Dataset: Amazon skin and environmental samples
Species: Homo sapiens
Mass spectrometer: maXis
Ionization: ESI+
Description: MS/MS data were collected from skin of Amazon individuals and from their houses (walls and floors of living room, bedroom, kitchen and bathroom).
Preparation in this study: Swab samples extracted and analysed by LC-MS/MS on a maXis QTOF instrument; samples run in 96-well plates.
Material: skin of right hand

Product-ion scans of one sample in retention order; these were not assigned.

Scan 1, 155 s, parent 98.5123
> 30 %:
77.997, 87.007

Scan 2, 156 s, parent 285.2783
> 30 %:
85.102, 121.102, 217.045, 267.184, 285.282
5–30 %:
89.058, 97.028, 103.075, 109.065, 117.091, 125.063, 126.102, 133.087, 137.135, 155.039, 179.138, 191.111, 208.962, 221.118, 224.948, 225.107, 229.208, 243.073, 264.833, 265.257, 268.072, 268.124, 269.186

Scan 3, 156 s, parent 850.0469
> 30 %:
807.995, 809.012, 850.052
5–30 %:
149.067, 149.099, 177.122, 189.110, 227.926, 236.956, 239.054, 243.085, 276.975, 320.859, 320.920, 336.946, 350.204, 355.042, 357.211, 380.231, 426.977, 523.944, 563.977, 564.974, 570.758, 613.162, 675.971, 707.405, 779.696

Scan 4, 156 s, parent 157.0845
> 30 %:
97.034, 99.083, 116.069, 116.976, 139.108, 143.001, 153.038, 157.085
5–30 %:
98.977, 146.989, 154.999

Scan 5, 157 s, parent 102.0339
> 30 %:
79.020, 88.024
5–30 %:
79.086, 79.107, 84.959, 85.017, 88.007, 91.030, 97.030, 100.034

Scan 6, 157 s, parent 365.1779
> 30 %:
347.166, 365.179
5–30 %:
107.067, 116.073, 148.096, 149.019, 149.060, 167.069, 177.988, 179.069, 181.086, 183.062, 187.038, 197.228, 200.934, 207.112, 211.097, 223.094, 231.075, 232.079, 243.023, 251.047, 264.038, 291.311, 299.140, 327.093, 363.098, 363.138

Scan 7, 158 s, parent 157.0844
> 30 %:
97.972, 106.993, 139.003, 139.083, 141.094, 157.084
5–30 %:
147.979

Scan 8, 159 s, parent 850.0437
> 30 %:
807.993, 850.050
5–30 %:
225.154, 299.092, 315.212, 319.927, 325.191, 333.212, 353.213, 355.218, 375.366, 404.015, 429.965, 464.180, 466.470, 467.200, 481.995, 524.975, 538.586, 543.958, 564.100, 578.565, 675.978, 683.177, 764.560, 809.000, 812.538, 847.700

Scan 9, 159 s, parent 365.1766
> 30 %:
348.171, 365.176
5–30 %:
110.070, 143.997, 164.999, 166.050, 169.043, 173.089, 177.016, 201.089, 223.133, 236.106, 237.074, 238.081, 273.170, 277.164, 280.161, 283.144, 300.134, 307.118, 307.149, 311.208, 329.174, 345.151, 347.101, 347.169, 359.243, 363.159

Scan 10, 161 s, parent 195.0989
> 30 %:
101.032, 151.041, 151.078, 154.058, 195.100
5–30 %:
95.084, 136.067, 139.115, 153.091, 153.944, 154.008, 154.969, 157.070, 159.030, 170.053, 170.984, 172.049, 172.068, 173.003, 173.050, 175.038, 177.090, 180.974, 182.123

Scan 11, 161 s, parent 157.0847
> 30 %:
83.085, 97.030, 106.994, 115.095, 157.085

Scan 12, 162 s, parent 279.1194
> 30 %:
83.086, 123.079, 149.021, 172.104, 219.068, 232.061, 238.059, 245.126, 245.235, 261.071, 263.137, 279.120
5–30 %:
95.082, 111.072, 156.991, 158.074, 190.999, 197.077, 205.083, 207.058, 208.976, 216.059, 220.111, 250.991, 261.145, 269.062, 270.097, 275.040

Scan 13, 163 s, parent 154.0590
> 30 %:
93.034, 95.088, 99.032, 109.098, 111.002, 111.080, 112.972, 123.079, 125.059, 127.037, 135.088, 136.929, 137.099, 151.035, 154.058
5–30 %:
105.034

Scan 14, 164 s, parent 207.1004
> 30 %:
123.082, 123.965, 131.107, 146.080, 149.972, 164.078, 167.977, 168.073, 175.077, 176.082, 177.093, 181.051, 185.097, 189.094, 192.072, 207.102
5–30 %:
120.081, 166.096, 167.010, 167.066, 173.078, 176.033, 178.094, 183.981, 191.032, 194.091

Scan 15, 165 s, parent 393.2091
> 30 %:
393.210
5–30 %:
87.042, 127.113, 149.021, 167.032, 184.073, 193.090, 204.043, 207.052, 209.074, 210.053, 227.082, 238.075, 239.125, 245.048, 245.139, 265.111, 267.272, 301.120, 306.174, 309.055, 316.042, 330.026, 349.234, 357.248, 363.195, 374.154, 391.200

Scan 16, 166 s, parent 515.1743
> 30 %:
515.167
5–30 %:
191.073, 227.124, 241.063, 241.168, 242.088, 247.066, 252.082, 254.071, 267.159, 267.259, 271.104, 273.144, 275.030, 276.092, 280.154, 282.134, 283.110, 304.112, 307.115, 307.142, 317.192, 326.087, 341.053, 385.467, 396.102, 443.028, 495.253

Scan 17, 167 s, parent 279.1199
> 30 %:
161.092, 279.123
5–30 %:
81.073, 114.058, 147.064, 149.019, 158.079, 160.062, 163.028, 166.058, 171.112, 183.077, 191.057, 192.020, 201.066, 201.114, 202.105, 213.923, 223.061, 225.142, 231.928, 233.068, 236.134, 237.063, 238.904, 260.156, 264.103, 266.084

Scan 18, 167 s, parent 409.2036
> 30 %:
391.186, 409.202
5–30 %:
101.096, 154.058, 155.069, 175.075, 181.049, 199.061, 205.137, 212.095, 221.038, 221.079, 236.962, 239.085, 240.082, 276.982, 277.174, 293.017, 298.130, 301.117, 305.160, 313.062, 316.222, 321.209, 338.254, 361.182, 367.112, 407.187

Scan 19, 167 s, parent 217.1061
> 30 %:
84.962, 157.033, 173.081, 174.985, 183.101, 189.050, 194.155, 194.943, 217.104
5–30 %:
109.103, 123.077, 141.087, 155.076, 158.081, 172.091, 176.089, 177.977, 178.038, 181.083, 189.089, 195.106, 196.138, 198.123

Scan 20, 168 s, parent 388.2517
> 30 %:
97.028, 133.069, 133.086, 149.092, 153.087, 155.071, 161.049, 165.111, 167.069, 177.111, 181.046, 188.051, 213.074, 218.060, 219.124, 267.161, 275.043, 282.094, 293.194, 311.061, 311.124, 344.185, 347.093, 369.118, 371.224, 372.225, 373.224, 388.251

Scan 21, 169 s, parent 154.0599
> 30 %:
93.030, 100.024, 124.047, 141.059, 145.070, 154.057
5–30 %:
91.051, 125.057

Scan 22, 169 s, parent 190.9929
> 30 %:
130.090, 133.081, 144.066, 149.968, 166.981, 167.976
5–30 %:
87.041, 93.067, 105.959, 105.979, 108.941, 119.089, 125.983, 126.947, 134.066, 138.986, 139.980, 146.056, 150.964, 160.052, 168.047, 171.013, 172.950, 173.099, 173.916, 174.055, 174.985, 180.084

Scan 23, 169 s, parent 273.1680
> 30 %:
95.045, 107.085, 117.052, 123.115, 125.061, 125.096, 137.062, 147.084, 167.069, 177.130, 184.035, 184.103, 189.124, 195.065, 197.083, 199.059, 199.098, 200.055, 207.216, 211.068, 224.969, 239.091, 251.101, 255.160, 257.039, 257.144, 263.105, 273.169

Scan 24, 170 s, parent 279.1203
> 30 %:
279.120
5–30 %:
131.050, 149.022, 204.083, 205.001, 205.080, 206.087, 218.116, 220.120, 224.143, 227.094, 233.043, 239.088, 243.107, 245.008, 247.072, 257.055, 259.813, 260.108, 260.994, 261.142, 262.928, 263.034
≤ 5 %:
167.141, 217.784

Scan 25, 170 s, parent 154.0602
> 30 %:
93.034, 95.088, 99.042, 109.032, 112.044, 124.988, 125.026, 125.059, 127.034, 141.049, 141.974, 143.023, 152.068
5–30 %:
126.070, 151.040

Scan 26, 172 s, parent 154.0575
> 30 %:
93.034, 93.070, 95.089, 121.043, 122.027, 143.032, 154.059
5–30 %:
109.098, 111.051, 112.086, 113.967, 121.118, 125.062, 126.059, 129.043, 137.061, 137.096, 139.002

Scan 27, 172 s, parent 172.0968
> 30 %:
87.044, 172.098
5–30 %:
109.109, 111.044, 119.087, 125.968, 125.986, 128.027, 129.966, 130.007, 132.002, 137.099, 139.092, 150.045, 151.069, 153.094, 155.009, 155.115, 155.140, 160.037, 163.038
≤ 5 %:
97.854, 160.130

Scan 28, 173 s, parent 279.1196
> 30 %:
279.123
5–30 %:
120.076, 131.065, 149.024, 174.100, 181.091, 181.115, 194.906, 200.173, 203.174, 205.094, 209.028, 218.110, 219.044, 219.103, 225.150, 233.064, 235.987, 239.036, 239.128, 244.056, 261.158, 262.129, 263.095, 263.153, 277.167
≤ 5 %:
218.956, 241.838

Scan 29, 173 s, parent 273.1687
> 30 %:
83.049, 95.083, 113.096, 114.103, 120.050, 125.096, 137.059, 139.073, 143.077, 150.101, 150.135, 155.016, 155.063, 157.104, 160.989, 169.087, 180.073, 183.098, 201.122, 209.150, 213.138, 219.137, 221.058, 237.146, 251.031, 255.160, 256.208, 257.081

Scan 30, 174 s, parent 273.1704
> 30 %:
107.069, 125.095, 131.054, 131.090, 165.055, 165.095, 171.044, 186.055, 189.948, 195.112, 205.005, 212.964, 226.959, 237.158, 246.079, 255.161, 256.160, 264.077
5–30 %:
138.153, 197.010, 199.024, 202.110, 254.121, 255.089, 255.127

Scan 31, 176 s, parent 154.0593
> 30 %:
88.029, 111.046, 125.055, 127.036, 129.039, 135.042, 136.018, 154.058
5–30 %:
93.032, 112.976, 119.059, 126.059, 126.093, 141.051, 152.065

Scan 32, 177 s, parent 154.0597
> 30 %:
81.066, 93.032, 97.063, 105.070, 112.008, 121.048, 127.043, 131.025, 135.046, 135.063, 152.041, 154.062
5–30 %:
109.100
≤ 5 %:
94.067

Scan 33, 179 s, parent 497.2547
> 30 %:
172.097, 256.152, 479.248, 497.255
5–30 %:
91.056, 95.051, 99.026, 127.077, 169.105, 186.112, 197.136, 223.147, 238.993, 239.057, 243.126, 254.102, 255.106, 256.205, 267.158, 295.195, 319.941, 322.168, 325.265, 363.112, 420.699, 437.238, 440.178, 495.230

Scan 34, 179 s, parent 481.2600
> 30 %:
481.261
5–30 %:
119.104, 120.083, 127.052, 138.067, 172.095, 175.119, 195.104, 207.102, 223.061, 225.073, 239.091, 246.104, 253.089, 253.153, 254.096, 255.053, 256.149, 258.156, 267.122, 271.109, 306.115, 307.104, 315.122, 317.106, 436.229, 479.197, 479.254

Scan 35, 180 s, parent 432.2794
> 30 %:
133.085, 177.114, 221.126, 415.253, 416.256, 432.276
5–30 %:
147.067, 165.088, 171.079, 178.111, 181.086, 189.124, 221.080, 225.106, 249.104, 253.112, 255.115, 267.123, 268.127, 296.091, 298.123, 300.096, 328.205, 371.221, 374.127, 415.293, 417.151, 430.167

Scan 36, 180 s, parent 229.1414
> 30 %:
229.141
5–30 %:
83.087, 108.044, 109.065, 139.108, 151.152, 153.126, 167.064, 168.072, 169.020, 172.104, 178.057, 181.091, 187.975, 193.123, 209.189, 213.112
≤ 5 %:
152.839

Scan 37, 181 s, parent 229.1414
> 30 %:
229.141
5–30 %:
101.964, 102.056, 107.046, 121.067, 131.034, 131.086, 134.110, 149.052, 151.037, 155.103, 159.052, 167.066, 173.162, 175.077, 177.093, 179.056, 184.035, 185.078, 188.087, 193.026, 195.109, 205.055, 207.934, 209.094
≤ 5 %:
166.997, 190.096

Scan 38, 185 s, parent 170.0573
> 30 %:
170.058
5–30 %:
97.992, 98.069, 101.024, 108.054, 109.102, 111.076, 124.080, 125.095, 130.007, 137.029, 143.108, 153.092, 153.121, 153.173, 155.031, 155.066, 156.039, 166.019

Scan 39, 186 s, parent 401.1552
> 30 %:
293.990, 395.235, 399.139, 401.155
5–30 %:
86.100, 103.075, 133.081, 168.968, 183.066, 208.058, 227.093, 232.067, 240.082, 240.103, 245.039, 255.108, 280.038, 290.100, 307.100, 310.002, 311.130, 329.008, 339.216, 340.139, 368.060, 372.145, 380.700, 385.123

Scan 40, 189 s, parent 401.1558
> 30 %:
109.098, 123.046, 139.077, 171.140, 176.049, 185.116, 242.110, 245.107, 254.058, 339.289, 355.192, 381.706, 399.130, 401.161
5–30 %:
154.060, 155.071, 156.078, 176.083, 177.055, 181.123, 184.057, 205.046, 207.135, 225.085, 227.105, 238.096, 267.021, 379.038

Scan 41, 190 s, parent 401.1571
> 30 %:
399.141, 401.155
5–30 %:
123.042, 125.001, 129.041, 151.052, 167.064, 177.058, 185.113, 189.143, 192.083, 201.049, 204.085, 213.147, 227.092, 229.027, 240.150, 241.031, 241.102, 243.124, 255.111, 284.148, 305.162, 348.168, 349.174, 384.141, 385.170, 399.229

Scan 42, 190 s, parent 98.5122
> 30 %:
79.017, 98.512

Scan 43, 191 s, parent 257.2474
> 30 %:
85.101, 103.076, 111.084, 122.012, 123.079, 146.128, 148.081, 157.155, 165.132, 177.122, 193.084, 207.101, 217.077, 221.120, 221.156, 237.056, 239.129, 241.105, 248.095, 257.250
5–30 %:
89.058, 107.083, 117.095, 133.085, 137.129, 175.145, 192.041, 215.035

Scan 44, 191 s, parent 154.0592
> 30 %:
91.056, 97.065, 107.087, 112.021, 113.956, 123.043, 127.110, 131.971, 140.050, 152.036, 154.059
5–30 %:
125.059, 131.065

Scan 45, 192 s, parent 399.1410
> 30 %:
399.140
5–30 %:
121.067, 144.099, 147.117, 161.092, 165.060, 169.087, 200.089, 204.072, 211.092, 211.134, 222.130, 241.075, 252.059, 263.105, 265.037, 277.170, 281.133, 286.055, 326.108, 331.013, 335.131, 353.108, 381.123, 382.265, 388.455, 397.119, 397.158

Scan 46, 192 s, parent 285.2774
> 30 %:
85.067, 85.100, 95.053, 107.085, 111.090, 161.057, 173.104, 176.033, 176.089, 188.122, 194.111, 195.081, 207.067, 209.192, 211.102, 233.161, 241.167, 243.032, 249.048, 252.078, 255.070, 259.038, 285.278
5–30 %:
97.099, 112.082, 116.073, 224.060, 243.228

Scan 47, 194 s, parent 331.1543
> 30 %:
85.101, 127.149, 139.035, 146.070, 149.061, 151.076, 157.113, 167.084, 172.101, 186.112, 187.098, 194.072, 195.078, 219.041, 223.079, 238.097, 249.092, 254.096, 255.070, 255.107, 271.094, 277.137, 285.122, 287.126, 288.126, 297.172, 298.123, 331.159

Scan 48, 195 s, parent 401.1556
> 30 %:
401.154
5–30 %:
76.036, 97.067, 121.067, 145.103, 153.089, 159.010, 185.115, 191.114, 204.072, 205.080, 206.084, 208.023, 209.088, 215.119, 220.063, 233.079, 239.088, 251.131, 270.175, 271.094, 310.100, 339.106, 382.257, 385.176, 393.198, 399.139, 399.310

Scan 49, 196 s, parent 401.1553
> 30 %:
401.156
5–30 %:
133.092, 147.069, 148.124, 159.070, 167.068, 171.146, 173.073, 181.083, 184.068, 185.115, 187.076, 202.116, 204.081, 207.101, 214.161, 219.174, 223.073, 254.099, 264.080, 266.057, 274.137, 288.143, 293.074, 297.107, 356.152, 361.129, 399.140

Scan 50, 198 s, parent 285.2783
> 30 %:
85.100, 95.082, 97.063, 109.063, 111.076, 111.113, 114.092, 128.045, 147.115, 181.014, 181.067, 183.106, 195.051, 196.099, 201.190, 207.144, 209.154, 215.081, 223.126, 226.112, 227.061, 245.036, 245.067, 249.148, 262.232, 269.222, 270.058, 285.278

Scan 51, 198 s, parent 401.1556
> 30 %:
204.075, 399.143, 401.157
5–30 %:
87.045, 95.084, 121.102, 127.039, 132.096, 151.115, 165.065, 167.069, 180.148, 191.177, 208.146, 211.095, 212.089, 225.103, 237.112, 240.088, 241.025, 246.073, 283.107, 303.980, 324.792, 363.695, 378.090, 381.193, 385.178
